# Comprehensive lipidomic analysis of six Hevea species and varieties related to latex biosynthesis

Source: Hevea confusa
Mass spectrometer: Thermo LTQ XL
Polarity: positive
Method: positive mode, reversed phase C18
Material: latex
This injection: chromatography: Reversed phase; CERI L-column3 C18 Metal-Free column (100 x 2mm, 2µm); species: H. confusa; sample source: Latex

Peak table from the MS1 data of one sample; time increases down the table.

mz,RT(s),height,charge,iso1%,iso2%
219.2,7,2.1e3,-,-,-
359.0,11,3.9e3,-,-,-
341.1,12,3.9e3,-,-,-
341.1,16,3.5e3,-,-,-
239.1,19,1.6e3,-,-,-
1163.7,20,2.0e3,-,-,-
341.1,22,4.6e3,-,-,-
299.1,27,4.5e3,-,-,-
209.1,27,1.5e3,-,-,-
1146.6,32,2.4e3,-,-,-
299.1,33,4.6e3,-,-,-
221.1,39,4.6e3,-,-,-
239.1,39,2.7e3,-,-,-
1306.1,39,2.1e3,-,-,-
503.1,40,3.6e3,-,-,-
341.1,40,3.9e3,-,-,-
429.1,42,4.5e3,-,-,-
281.1,42,2.3e3,-,-,-
359.0,44,4.9e3,-,-,-
1146.6,44,2.2e3,-,-,-
299.1,46,4.7e3,-,-,-
221.1,49,3.7e3,-,-,-
341.1,49,3.2e3,-,-,-
341.1,53,3.6e3,-,-,-
281.1,53,2.9e3,-,-,-
209.0,58,2.3e3,-,-,-
1146.6,62,2.5e3,-,-,-
503.1,63,3.6e3,-,-,-
485.4,65,5.4e3,-,-,-
499.3,69,4.3e3,-,-,-
277.1,74,5.5e3,-,-,-
236.6,74,1.2e3,-,-,-
613.4,80,7.6e3,-,-,-
743.4,80,6.7e3,-,-,-
896.6,83,2.1e3,-,-,-
768.5,90,4.3e3,-,-,-
341.1,90,3.5e3,-,-,-
503.3,90,5.9e3,-,-,-
503.1,93,3.1e3,-,-,-
1146.6,95,2.5e3,-,-,-
